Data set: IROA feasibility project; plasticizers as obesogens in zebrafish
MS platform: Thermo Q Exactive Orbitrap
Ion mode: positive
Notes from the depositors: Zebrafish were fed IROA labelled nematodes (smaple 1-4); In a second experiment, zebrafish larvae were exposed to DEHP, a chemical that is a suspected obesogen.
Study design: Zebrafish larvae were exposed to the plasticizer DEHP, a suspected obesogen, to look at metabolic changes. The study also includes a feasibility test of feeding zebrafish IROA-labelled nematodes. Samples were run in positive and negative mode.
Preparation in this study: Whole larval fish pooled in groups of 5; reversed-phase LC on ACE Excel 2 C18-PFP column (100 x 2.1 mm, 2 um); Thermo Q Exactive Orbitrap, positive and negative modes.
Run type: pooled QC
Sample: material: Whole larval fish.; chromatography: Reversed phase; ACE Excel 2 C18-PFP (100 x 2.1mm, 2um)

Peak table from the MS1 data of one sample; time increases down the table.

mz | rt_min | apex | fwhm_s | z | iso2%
142.086 | 1.16 | 8.9e5 | 2 | 1 | -
173.092 | 1.16 | 7.3e5 | 2 | 1 | -
190.964 | 1.16 | 6.1e5 | 5 | 1 | -
74.002 | 1.16 | 2.3e5 | 5 | - | -
146.081 | 1.16 | 2.1e5 | 2 | - | -
129.025 | 1.16 | 1.4e5 | 5 | - | -
76.039 | 1.17 | 8.7e5 | 2 | - | -
170.078 | 1.17 | 3.2e5 | 2 | - | -
74.024 | 1.17 | 3.2e5 | 2 | - | -
100.039 | 1.17 | 3.0e5 | 3 | - | -
153.058 | 1.17 | 2.0e5 | 2 | - | -
141.031 | 1.17 | 2.0e5 | 5 | - | -
130.020 | 1.17 | 1.6e5 | 5 | - | -
283.041 | 1.17 | 1.4e5 | 2 | - | -
219.017 | 1.17 | 1.3e6 | 5 | 1 | 2
113.021 | 1.17 | 7.8e5 | 4 | 1 | -
187.107 | 1.17 | 4.2e5 | 3 | 1 | -
178.053 | 1.17 | 2.8e5 | 3 | 1 | -
219.133 | 1.17 | 2.0e5 | 2 | - | -
130.050 | 1.17 | 1.6e5 | 2 | - | -
119.519 | 1.17 | 9.5e5 | 5 | - | -
233.982 | 1.17 | 8.1e5 | 4 | - | -
94.065 | 1.17 | 2.7e5 | 6 | - | -
157.025 | 1.17 | 1.6e5 | 4 | - | -
185.985 | 1.18 | 4.9e5 | 5 | - | -
121.014 | 1.18 | 3.0e5 | 5 | - | -
275.008 | 1.18 | 1.8e5 | 4 | - | -
309.048 | 1.18 | 1.6e5 | 5 | - | -
150.977 | 1.18 | 2.3e5 | 5 | - | -
85.510 | 1.18 | 1.9e5 | 6 | - | -
122.537 | 1.18 | 1.7e5 | 5 | - | -
83.022 | 1.19 | 2.0e5 | 16 | - | -
98.984 | 1.19 | 4.1e5 | 16 | - | -
120.020 | 1.19 | 2.4e5 | 5 | - | -
227.011 | 1.19 | 2.0e5 | 5 | - | -
92.012 | 1.19 | 2.0e5 | 4 | - | -
139.531 | 1.20 | 1.2e6 | 5 | - | -
201.006 | 1.20 | 9.6e5 | 5 | - | -
265.022 | 1.20 | 9.3e5 | 5 | 1 | -
237.028 | 1.20 | 9.0e5 | 5 | 1 | -
128.986 | 1.20 | 7.7e5 | 6 | 1 | -
205.028 | 1.20 | 7.6e5 | 5 | - | -
146.996 | 1.20 | 7.3e5 | 6 | - | -
315.018 | 1.20 | 6.9e5 | 4 | 1 | 8
152.068 | 1.20 | 5.1e5 | 3 | 1 | -
128.525 | 1.20 | 5.0e5 | 5 | - | -
116.528 | 1.20 | 3.1e5 | 5 | - | -
111.029 | 1.20 | 2.7e5 | 5 | - | -
133.061 | 1.20 | 2.3e5 | 2 | - | -
199.082 | 1.20 | 1.9e5 | 9 | - | -
104.022 | 1.20 | 1.9e5 | 6 | - | -
83.007 | 1.20 | 1.6e5 | 5 | - | -
221.050 | 1.20 | 1.5e5 | 5 | 1 | -
110.975 | 1.20 | 5.3e5 | 6 | - | -
131.027 | 1.20 | 3.9e5 | 5 | - | -
225.035 | 1.20 | 2.4e5 | 5 | - | -
135.003 | 1.21 | 1.3e6 | 5 | 1 | -
98.512 | 1.21 | 8.3e5 | 5 | - | -
219.097 | 1.21 | 4.8e5 | 2 | 1 | -
262.129 | 1.21 | 2.4e5 | 2 | 1 | -
92.026 | 1.21 | 1.7e5 | 6 | - | -
106.023 | 1.21 | 7.9e5 | 7 | - | -
113.964 | 1.21 | 4.3e5 | 7 | - | -
115.530 | 1.21 | 3.5e5 | 6 | - | -
212.102 | 1.21 | 1.9e5 | 2 | - | -
191.048 | 1.21 | 1.1e6 | 2 | 1 | 4
165.007 | 1.21 | 4.7e5 | 6 | 1 | -
175.107 | 1.21 | 3.6e5 | 2 | 1 | -
170.012 | 1.22 | 9.6e5 | 6 | 1 | -
188.022 | 1.22 | 8.6e5 | 6 | 1 | -
193.001 | 1.22 | 7.8e5 | 7 | - | -
152.002 | 1.22 | 6.8e5 | 6 | 1 | -
94.515 | 1.22 | 5.5e5 | 6 | - | -
112.526 | 1.22 | 2.7e5 | 6 | - | -
132.101 | 1.22 | 2.5e5 | 2 | - | -
216.017 | 1.22 | 2.1e5 | 7 | - | -
176.029 | 1.22 | 2.0e5 | 6 | - | -
242.998 | 1.22 | 1.7e5 | 6 | - | -
141.066 | 1.23 | 9.0e5 | 2 | 1 | -
171.076 | 1.23 | 4.9e5 | 4 | 1 | -
157.097 | 1.24 | 1.2e6 | 3 | 1 | -
159.076 | 1.24 | 1.3e5 | 3 | - | -
189.123 | 1.25 | 1.3e6 | 3 | 1 | -
157.017 | 1.25 | 4.0e5 | 2 | - | -
121.006 | 1.25 | 2.5e5 | 2 | - | -
141.519 | 1.25 | 2.4e5 | 2 | - | -
132.514 | 1.25 | 2.0e5 | 2 | - | -
116.998 | 1.25 | 1.4e5 | 2 | - | -
95.016 | 1.25 | 7.4e5 | 3 | 1 | 4
117.017 | 1.25 | 5.4e5 | 2 | - | -
105.509 | 1.25 | 4.4e5 | 2 | - | -
84.081 | 1.26 | 2.8e5 | 3 | 1 | -
135.065 | 1.26 | 1.3e5 | 3 | - | -
189.087 | 1.26 | 7.5e5 | 3 | 1 | -
157.047 | 1.26 | 2.1e5 | 3 | - | -
211.069 | 1.26 | 2.0e5 | 3 | 1 | -
152.068 | 1.27 | 3.8e5 | 3 | 1 | -
184.057 | 1.27 | 6.5e5 | 2 | 1 | -
259.092 | 1.28 | 1.9e5 | 3 | 1 | -
102.055 | 1.28 | 8.6e5 | 3 | 1 | -
127.034 | 1.28 | 4.2e5 | 2 | - | -
115.526 | 1.28 | 1.8e5 | 3 | - | -
124.037 | 1.28 | 1.7e5 | 2 | - | -
82.537 | 1.29 | 1.6e5 | 28 | - | -
219.133 | 1.29 | 2.2e5 | 3 | 1 | -
231.083 | 1.29 | 1.8e5 | 6 | 1 | -
148.060 | 1.30 | 1.7e5 | 3 | - | -
92.522 | 1.30 | 1.6e5 | 30 | - | -
81.521 | 1.30 | 4.1e5 | 30 | - | -
227.086 | 1.30 | 1.7e5 | 3 | - | -
102.034 | 1.31 | 4.5e5 | 30 | - | -
110.060 | 1.33 | 3.6e5 | 4 | 1 | -
247.091 | 1.33 | 6.5e5 | 3 | 1 | -
172.541 | 1.33 | 3.1e5 | 3 | - | -
117.055 | 1.33 | 2.8e5 | 3 | 1 | -
167.012 | 1.33 | 2.7e5 | 57 | - | -
151.035 | 1.33 | 1.4e5 | 58 | - | -
70.012 | 1.34 | 4.7e5 | 30 | - | -
157.047 | 1.34 | 1.9e5 | 3 | - | -
116.528 | 1.34 | 1.4e5 | 3 | - | -
269.075 | 1.34 | 4.8e5 | 4 | 1 | -
113.034 | 1.35 | 1.1e6 | 3 | 1 | 5
162.998 | 1.36 | 2.5e5 | 74 | 1 | -
83.060 | 1.37 | 1.1e6 | 4 | - | -
172.041 | 1.37 | 9.2e5 | 3 | 1 | 5
166.053 | 1.37 | 2.1e5 | 6 | 1 | -
135.027 | 1.38 | 3.0e5 | 3 | 1 | -
209.055 | 1.39 | 3.1e5 | 3 | - | -
171.534 | 1.40 | 9.1e5 | 3 | - | -
229.118 | 1.40 | 7.4e5 | 4 | 1 | -
233.077 | 1.41 | 1.4e5 | 4 | - | -
131.045 | 1.41 | 3.2e5 | 3 | 1 | -
134.081 | 1.43 | 5.8e5 | 4 | - | -
129.052 | 1.44 | 6.1e5 | 3 | 1 | -
176.128 | 1.44 | 3.2e5 | 4 | 1 | -
123.518 | 1.48 | 3.4e5 | 3 | - | -
187.071 | 1.49 | 4.4e5 | 3 | 1 | -
171.026 | 1.49 | 2.9e5 | 3 | 1 | -
135.084 | 1.49 | 2.9e5 | 3 | - | -
178.086 | 1.49 | 2.8e5 | 4 | 1 | -
100.039 | 1.51 | 2.3e5 | 5 | 1 | -
348.069 | 1.53 | 1.4e5 | 4 | 1 | -
130.098 | 1.54 | 3.1e5 | 3 | 1 | -
114.055 | 1.55 | 1.5e5 | 5 | - | -
124.063 | 1.57 | 5.2e5 | 3 | 1 | -
169.061 | 1.58 | 6.0e5 | 3 | 1 | -
217.130 | 1.58 | 2.2e5 | 4 | 1 | -
126.021 | 1.58 | 1.7e5 | 3 | - | -
180.099 | 1.58 | 1.6e5 | 5 | - | -
123.518 | 1.58 | 4.7e5 | 4 | - | -
153.016 | 1.58 | 3.5e5 | 4 | 1 | -
85.028 | 1.58 | 3.3e5 | 4 | 1 | -
135.026 | 1.58 | 3.2e5 | 4 | - | -
112.039 | 1.58 | 2.4e5 | 3 | 1 | -
148.060 | 1.58 | 2.2e5 | 4 | 1 | -
109.521 | 1.58 | 1.5e5 | 4 | - | -
114.512 | 1.59 | 1.4e5 | 4 | - | -
167.092 | 1.61 | 1.4e5 | 4 | 1 | -
162.058 | 1.62 | 1.6e5 | 3 | - | -
269.123 | 1.63 | 2.7e5 | 4 | 1 | -
83.022 | 1.64 | 2.6e5 | 19 | - | -
156.042 | 1.66 | 4.1e5 | 59 | - | -
193.097 | 1.66 | 1.7e5 | 3 | 1 | -
130.602 | 1.68 | 1.6e5 | 3 | - | -
103.050 | 1.68 | 1.5e5 | 4 | - | -
162.076 | 1.69 | 6.8e5 | 4 | 1 | -
172.040 | 1.69 | 2.5e5 | 5 | 1 | 6
120.065 | 1.69 | 1.5e5 | 4 | - | -
105.055 | 1.70 | 1.5e5 | 3 | - | -
113.031 | 1.70 | 1.5e5 | 2 | - | -
150.058 | 1.70 | 6.6e5 | 4 | 1 | 4
87.044 | 1.70 | 5.8e5 | 3 | 1 | -
144.541 | 1.71 | 2.3e5 | 3 | - | -
439.177 | 1.71 | 1.6e5 | 2 | 1 | -
153.547 | 1.72 | 5.8e5 | 3 | - | -
145.049 | 1.72 | 3.4e5 | 4 | 1 | -
130.009 | 1.72 | 2.6e5 | 2 | - | -
85.028 | 1.73 | 2.1e5 | 3 | - | -
146.042 | 1.73 | 2.0e5 | 3 | - | -
125.528 | 1.73 | 1.9e5 | 3 | - | -
135.036 | 1.73 | 1.9e5 | 3 | - | -
127.039 | 1.73 | 1.8e5 | 3 | - | -
197.554 | 1.73 | 1.4e5 | 2 | 2 | -
169.536 | 1.73 | 2.5e5 | 2 | - | -
97.029 | 1.73 | 2.0e5 | 4 | - | -
178.541 | 1.73 | 8.0e5 | 2 | 2 | -
123.026 | 1.73 | 5.9e5 | 3 | - | -
226.128 | 1.73 | 5.8e5 | 4 | - | -
120.536 | 1.73 | 5.6e5 | 3 | - | -
111.531 | 1.73 | 4.9e5 | 3 | - | -
100.023 | 1.73 | 4.9e5 | 3 | - | -
132.031 | 1.73 | 3.3e5 | 3 | - | -
229.974 | 1.73 | 3.1e5 | 3 | - | -
114.021 | 1.73 | 2.6e5 | 3 | - | -
360.125 | 1.73 | 1.5e5 | 2 | 1 | -
143.117 | 1.73 | 1.3e5 | 8 | - | -
143.539 | 1.74 | 7.9e5 | 3 | - | -
109.029 | 1.74 | 6.4e5 | 3 | - | -
190.082 | 1.74 | 4.2e5 | 4 | - | -
214.002 | 1.74 | 2.9e5 | 3 | - | -
